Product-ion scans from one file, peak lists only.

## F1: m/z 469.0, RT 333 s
80.0;44|93.0;17|127.0;4|156.0;11|157.0;100|159.0;5|172.0;4|188.0;13|215.7;7|297.0;27|311.0;6|313.0;9|454.0;4|469.0;31

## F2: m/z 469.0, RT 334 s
80.0;100|82.0;7|93.0;58|127.0;17|129.0;13|157.0;18|188.0;2|282.0;25|297.0;6

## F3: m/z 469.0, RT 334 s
80.0;42|82.0;3|93.0;20|127.0;5|129.0;3|156.0;9|157.0;100|159.0;6|188.0;15|297.0;27|311.0;7|313.0;8|454.0;4|469.0;33

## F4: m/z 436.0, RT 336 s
53.8;5|54.1;4|80.0;16|172.9;4|184.3;4|192.2;4|197.2;4|421.0;100|436.0;50

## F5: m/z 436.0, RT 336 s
57.3;6|71.4;7|80.0;100|81.0;11|221.2;10|340.0;13|385.0;7|421.0;75

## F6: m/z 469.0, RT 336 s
80.0;70|82.0;5|93.0;56|127.0;16|129.0;13|156.0;16|157.0;100|159.0;6|188.0;13|282.0;6|295.0;4|297.0;46|311.0;5|313.0;6

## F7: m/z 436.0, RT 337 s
56.5;5|57.5;5|80.0;100|81.0;29|116.5;5|119.9;5|137.6;5|247.1;6|340.0;23|389.5;6

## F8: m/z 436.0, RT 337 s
56.1;6|59.2;6|80.0;12|81.2;5|83.4;6|101.8;5|167.4;5|171.7;7|189.2;6|421.0;100|431.9;6|436.0;51

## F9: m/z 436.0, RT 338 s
54.9;4|68.1;4|80.0;100|81.0;10|107.0;6|137.2;5|145.4;5|221.2;7|360.1;5

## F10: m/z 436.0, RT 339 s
50.1;3|56.7;5|58.3;3|63.6;4|67.7;3|78.4;4|80.0;11|113.7;4|221.2;7|420.0;5|421.0;100|436.0;51

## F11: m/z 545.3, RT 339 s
61.0;75|85.3;76|98.8;76|101.3;96|105.2;81|284.7;82|398.3;100|477.3;88

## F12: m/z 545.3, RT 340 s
54.4;13|55.6;11|59.0;18|89.0;14|101.0;16|137.8;12|194.9;13|198.9;14|215.0;100|215.1;31|304.3;14|351.4;14|372.7;12

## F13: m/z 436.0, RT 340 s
51.0;4|55.8;5|80.0;100|81.0;23|160.6;5|221.2;9|221.2;6|340.0;11

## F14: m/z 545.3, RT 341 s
53.8;11|84.5;14|91.3;14|164.6;12|215.0;100|215.3;13|218.1;13|304.3;16

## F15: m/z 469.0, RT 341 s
80.0;77|82.0;5|93.0;60|127.0;18|129.0;13|156.0;11|157.0;100|159.0;7|188.0;16|282.0;5|295.0;4|297.0;46|311.0;5|313.0;6

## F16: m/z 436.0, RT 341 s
65.2;6|80.0;100|81.0;11|104.9;6|105.6;7|109.3;6|110.6;5|221.2;7|340.0;32|421.0;68

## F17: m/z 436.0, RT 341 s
80.0;100|81.0;22|90.2;5|99.8;7|179.6;6|186.4;6|221.2;9|340.0;10|420.1;6

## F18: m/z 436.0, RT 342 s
57.2;4|59.3;4|63.0;3|80.0;17|83.0;4|94.5;5|107.9;4|148.2;5|202.3;4|206.7;5|221.2;6|421.0;100|436.0;61

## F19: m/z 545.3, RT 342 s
52.7;66|52.8;65|68.1;73|82.4;69|91.6;60|221.2;100|304.3;77|540.7;88

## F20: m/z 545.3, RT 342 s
63.6;10|63.6;10|145.0;11|215.0;17|215.0;100|253.1;12|276.6;12|304.3;21

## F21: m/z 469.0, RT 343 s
80.0;100|82.0;7|93.0;59|127.0;18|129.0;14|157.0;18|188.0;3|280.0;2|282.0;25|297.0;6

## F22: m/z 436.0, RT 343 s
52.8;3|80.0;15|98.7;4|213.3;4|340.0;4|421.0;100|436.0;61

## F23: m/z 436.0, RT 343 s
78.0;5|80.0;100|81.0;4|81.0;18|87.8;4|128.1;4|160.7;4|182.5;4|215.1;36|221.2;4|222.3;5|230.0;7|304.3;5|340.0;15

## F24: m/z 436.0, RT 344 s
78.0;6|80.0;100|81.0;15|88.6;3|95.7;4|100.4;4|104.8;4|221.2;5|250.2;4|340.0;19|373.9;4|385.0;7|421.0;81

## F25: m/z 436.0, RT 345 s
72.2;3|80.0;7|81.0;5|127.7;4|185.6;4|221.2;4|231.6;3|277.7;4|292.4;4|420.0;4|421.0;100|436.0;47

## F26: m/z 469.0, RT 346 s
80.0;42|93.0;18|127.0;4|129.0;3|156.0;10|157.0;100|159.0;7|188.0;15|215.7;3|297.0;25|311.0;8|313.0;7|454.0;4|469.0;35

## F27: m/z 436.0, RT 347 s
64.6;6|67.1;6|72.8;6|80.0;100|81.0;11|113.5;5|140.5;5|176.2;6|221.2;8|340.0;21|341.0;8|385.0;11|421.0;94|424.5;7

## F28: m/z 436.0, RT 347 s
52.7;6|64.3;5|66.2;6|80.0;100|81.0;23|81.7;5|102.4;6|126.8;5|155.9;6|221.2;8|286.9;5|407.3;6

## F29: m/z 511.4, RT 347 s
50.5;61|53.8;56|58.2;51|74.0;55|77.9;53|92.9;53|103.5;50|119.6;51|121.3;63|152.0;55|204.3;64|221.2;100|427.9;57

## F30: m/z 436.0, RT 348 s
53.7;4|61.7;4|80.0;9|88.2;6|137.4;5|141.1;5|330.7;5|331.1;5|421.0;100|436.0;53

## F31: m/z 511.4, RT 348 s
55.1;16|72.9;15|95.9;16|103.0;15|215.7;100|215.8;26|448.6;17

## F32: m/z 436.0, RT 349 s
50.7;5|53.6;5|80.0;100|81.0;13|136.4;6|340.0;9|403.8;6

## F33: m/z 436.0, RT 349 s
54.3;7|72.5;6|78.8;7|80.0;100|81.0;9|87.8;7|102.3;7|221.2;11|340.0;13|421.0;74

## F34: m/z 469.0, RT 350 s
80.0;100|82.0;6|93.0;60|127.0;17|129.0;12|157.0;18|188.0;2|215.2;4|280.0;2|282.0;25|297.0;5

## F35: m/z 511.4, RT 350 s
53.2;84|61.8;93|67.3;74|73.3;89|120.8;80|175.0;93|221.2;100|242.5;77

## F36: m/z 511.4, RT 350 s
52.5;17|78.4;19|82.6;17|85.3;18|96.3;20|114.9;19|133.3;21|162.8;22|215.7;100|215.8;53|253.6;20|270.0;23|296.3;23

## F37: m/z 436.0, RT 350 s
56.9;6|67.1;6|70.7;5|80.0;12|81.0;6|88.4;7|123.9;6|124.9;6|221.2;9|228.1;6|367.2;6|421.0;100|436.0;46

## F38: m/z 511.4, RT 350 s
56.3;76|63.7;89|69.4;79|72.8;93|76.0;94|119.1;95|120.2;88|154.5;100|184.0;99

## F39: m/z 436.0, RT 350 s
60.1;8|80.0;100|81.0;8|81.0;9|147.6;7|221.2;9|340.0;9

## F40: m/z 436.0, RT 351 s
52.4;10|63.3;10|65.9;9|79.3;10|80.0;97|87.4;10|101.4;9|126.8;10|145.4;10|160.8;10|221.2;15|340.0;17|421.0;100

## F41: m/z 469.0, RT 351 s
80.0;100|82.0;7|93.0;58|127.0;16|129.0;13|157.0;16|215.2;4|280.0;2|282.0;26|297.0;5

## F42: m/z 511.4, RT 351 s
61.5;63|62.4;73|64.4;79|66.5;78|99.5;72|111.7;77|114.4;71|221.2;100

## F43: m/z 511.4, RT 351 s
69.4;17|76.6;20|104.1;20|119.0;19|215.7;100|215.8;35|304.3;26|445.6;20

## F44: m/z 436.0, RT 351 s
53.0;4|64.7;4|69.8;5|80.0;8|103.5;6|114.3;6|181.9;6|221.2;8|311.0;6|421.0;100|436.0;43|436.1;6

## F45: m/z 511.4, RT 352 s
58.9;66|61.1;83|91.4;77|94.5;75|111.0;81|120.7;75|158.2;88|176.6;71|213.6;83|221.2;100|250.5;84|307.5;99|312.6;79

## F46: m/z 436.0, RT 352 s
53.7;8|54.5;9|54.6;9|80.0;100|81.0;22|81.1;11|101.8;9|102.1;9|130.4;9|221.2;17|340.0;17|385.0;20|421.0;87

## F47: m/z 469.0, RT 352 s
80.0;100|82.0;6|93.0;61|127.0;18|129.0;14|157.0;19|215.2;5|282.0;29|297.0;6

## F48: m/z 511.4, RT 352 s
52.8;67|55.0;65|58.6;77|64.5;69|70.7;68|89.1;77|90.3;70|221.2;100|273.6;80

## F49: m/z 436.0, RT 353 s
50.5;4|79.0;5|80.0;6|87.0;6|89.9;5|90.0;5|215.2;48|304.3;9|328.6;6|420.0;7|421.0;100|433.1;6|436.0;55

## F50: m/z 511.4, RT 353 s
55.7;76|57.2;61|60.9;58|64.7;67|69.5;70|92.9;67|118.4;68|119.6;64|200.0;67|221.2;100|223.7;70|468.1;62

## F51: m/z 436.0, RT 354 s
50.5;8|57.1;7|61.2;8|80.0;100|88.4;9|104.2;8|161.8;9|189.6;8|221.2;15|234.4;9|340.0;11|385.0;12|421.0;68

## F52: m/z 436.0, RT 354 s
60.5;9|72.0;9|73.9;9|74.4;8|80.0;100|81.0;12|113.9;8|221.2;13|228.6;9|253.0;10|340.0;13|398.0;10|418.9;10

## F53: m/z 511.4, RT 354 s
69.8;23|140.4;19|152.8;24|159.0;24|215.7;50|215.8;100|221.8;21|264.1;22

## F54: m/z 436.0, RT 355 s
58.2;10|60.2;11|77.1;11|80.0;100|81.0;14|221.2;15|316.0;14|336.1;13|340.0;13|369.8;10|385.0;14|421.0;94

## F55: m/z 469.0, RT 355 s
80.0;41|93.0;18|127.0;4|156.0;11|157.0;100|159.0;7|188.0;13|215.5;5|297.0;24|311.0;7|313.0;8|401.0;5|469.0;32

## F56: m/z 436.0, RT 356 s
62.0;13|69.0;100|78.0;21|80.0;22|80.0;13|88.0;9|139.0;21|159.0;41|179.0;15|225.1;8|245.0;24|267.1;18|269.0;9|296.0;25

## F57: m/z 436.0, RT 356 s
69.0;31|80.0;7|159.0;6|179.0;18|215.5;6|245.0;6|266.0;10|267.1;23|276.0;7|288.0;8|296.0;41|316.0;45|336.1;100|400.0;46

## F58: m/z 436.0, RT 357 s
296.0;3|316.0;8|336.1;50|400.0;100|421.0;4

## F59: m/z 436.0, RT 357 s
62.0;12|69.0;100|78.0;21|80.0;19|80.0;13|139.0;19|159.0;38|179.0;18|215.5;21|225.1;5|245.0;28|267.1;20|269.0;14|296.0;23

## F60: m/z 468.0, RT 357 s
80.0;37|93.0;20|156.0;12|157.0;100|159.0;5|188.0;13|215.5;4|297.0;24|311.0;7|313.0;7|317.0;4|337.1;24|401.0;36|454.0;5

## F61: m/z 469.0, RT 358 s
80.0;73|82.0;4|93.0;63|127.0;17|129.0;18|156.0;11|157.0;100|159.0;6|188.0;16|297.0;48|297.0;7|317.0;7|337.1;12|401.0;3

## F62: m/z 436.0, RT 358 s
215.7;5|296.0;4|316.0;9|336.1;52|400.0;100|421.0;8|436.0;4

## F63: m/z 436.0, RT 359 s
59.5;7|69.0;100|78.0;13|80.0;70|80.0;11|83.9;7|139.0;18|159.0;36|179.0;10|215.5;59|245.0;15|267.1;11|269.0;10|296.0;17

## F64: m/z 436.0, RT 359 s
69.0;39|80.0;56|179.0;29|215.5;26|215.5;23|266.0;9|267.1;14|296.0;49|316.0;55|336.1;100|340.0;14|356.0;7|400.0;53|421.0;48

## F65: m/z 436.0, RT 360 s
52.7;8|64.9;8|69.0;53|80.0;100|81.0;17|95.7;9|130.1;9|192.3;9|221.2;18|245.0;15|340.0;20|433.1;10

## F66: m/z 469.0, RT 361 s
80.0;39|93.0;20|113.0;2|127.0;4|156.0;10|157.0;100|159.0;6|172.0;4|188.0;13|297.0;25|311.0;5|313.0;8|454.0;4|469.0;30

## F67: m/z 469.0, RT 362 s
80.0;37|93.0;18|113.0;2|127.0;4|156.0;11|157.0;100|159.0;7|188.0;16|215.5;7|297.0;25|311.0;7|313.0;7|469.0;34

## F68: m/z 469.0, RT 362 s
80.0;100|82.0;6|93.0;56|127.0;17|129.0;14|157.0;17|215.7;6|282.0;26|297.0;5

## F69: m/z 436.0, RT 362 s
69.0;17|75.4;9|80.0;100|81.0;17|82.2;8|94.1;8|121.4;9|141.1;10|221.2;12|239.0;9|270.0;9|322.5;10|340.0;15

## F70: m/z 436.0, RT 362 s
61.6;8|68.1;7|72.6;6|75.4;7|80.0;9|137.7;7|203.5;8|215.7;48|336.1;48|400.0;95|421.0;100|436.0;42

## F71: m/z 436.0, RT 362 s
80.0;100|90.9;13|114.5;13|176.3;13|187.0;14|221.2;18|316.0;16|325.4;13|336.1;50|338.7;13|350.4;13|421.0;89

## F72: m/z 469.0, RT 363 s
80.0;44|93.0;18|113.0;3|156.0;10|157.0;100|159.0;7|172.0;3|188.0;13|215.5;5|297.0;27|311.0;5|313.0;6|454.0;4|469.0;37

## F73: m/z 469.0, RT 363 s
80.0;100|82.0;7|93.0;60|127.0;17|129.0;16|157.0;17|215.7;8|282.0;28|297.0;6

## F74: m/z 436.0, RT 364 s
69.4;7|74.4;8|74.9;8|80.0;100|81.0;19|130.1;9|164.8;8|221.2;9|298.9;9|382.3;8

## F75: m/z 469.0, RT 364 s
80.0;40|93.0;17|127.0;4|156.0;10|157.0;100|159.0;7|188.0;14|215.5;7|295.0;3|297.0;28|311.0;6|313.0;6|454.0;4|469.0;32

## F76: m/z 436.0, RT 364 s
58.0;12|80.0;100|134.0;14|263.1;13|297.2;18|318.6;14|340.0;22|366.7;14|400.0;17|421.0;100

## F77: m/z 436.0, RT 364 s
58.4;9|80.0;10|93.6;8|174.8;9|215.7;47|215.7;11|294.8;8|335.6;8|336.1;16|380.3;9|387.0;10|400.0;57|421.0;100|436.0;53

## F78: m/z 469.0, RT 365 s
80.0;39|93.0;17|113.0;4|127.0;3|156.0;9|157.0;100|159.0;6|188.0;12|215.5;5|215.5;3|297.0;24|311.0;5|313.0;5|469.0;34

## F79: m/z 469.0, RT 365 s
80.0;100|82.0;8|93.0;64|127.0;18|129.0;16|157.0;16|215.7;3|215.7;7|282.0;26|297.0;7

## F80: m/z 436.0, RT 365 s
51.7;8|80.0;9|107.3;7|114.5;8|152.9;8|153.2;8|158.2;7|292.0;9|293.0;8|324.4;8|336.0;9|400.0;12|421.0;100|436.0;48

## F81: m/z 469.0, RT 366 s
80.0;75|82.0;5|93.0;62|127.0;16|129.0;13|156.0;10|157.0;100|188.0;17|215.7;11|282.0;4|295.0;6|297.0;47|311.0;6|313.0;3

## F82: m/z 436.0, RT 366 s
52.4;11|80.0;100|82.9;12|95.6;13|114.3;14|120.7;14|143.2;15|221.2;22|229.4;14|421.0;88

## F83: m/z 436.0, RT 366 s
52.6;9|66.7;9|91.2;10|119.0;9|119.1;10|175.9;9|189.3;9|215.7;54|225.9;11|304.3;11|376.9;9|400.0;15|421.0;100|436.0;47

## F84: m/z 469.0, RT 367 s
80.0;40|82.0;3|93.0;16|113.0;3|156.0;10|157.0;100|159.0;7|172.0;2|188.0;13|215.5;8|297.0;23|311.0;3|313.0;7|469.0;30

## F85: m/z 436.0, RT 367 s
61.9;15|80.0;100|81.0;23|84.1;15|84.4;15|87.2;15|93.8;15|94.0;16|113.2;16|162.2;16|278.6;17|385.0;17|400.0;16|421.0;55

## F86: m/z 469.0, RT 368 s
80.0;46|93.0;17|113.0;3|156.0;12|157.0;100|159.0;7|172.0;3|188.0;16|215.5;11|297.0;28|311.0;3|313.0;8|454.0;3|469.0;40

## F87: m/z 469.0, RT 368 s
80.0;75|82.0;7|93.0;60|127.0;19|129.0;14|156.0;9|157.0;100|159.0;7|188.0;13|282.0;3|295.0;4|297.0;49|311.0;3|313.0;2

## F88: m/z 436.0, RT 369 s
50.1;18|60.6;17|80.0;100|81.1;20|103.9;20|421.0;91|424.7;19

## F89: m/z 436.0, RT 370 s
99.6;12|128.9;10|129.3;12|178.0;10|215.7;71|304.3;16|421.0;100|432.3;12|436.0;52

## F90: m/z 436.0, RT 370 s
65.1;11|66.4;13|80.0;100|86.2;13|88.7;13|128.9;14|182.6;12|201.2;14|221.2;19|311.0;12

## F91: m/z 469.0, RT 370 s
80.0;36|93.0;18|113.0;3|127.0;3|156.0;13|157.0;100|159.0;7|188.0;14|215.5;12|297.0;24|311.0;3|313.0;7|454.0;3|469.0;30
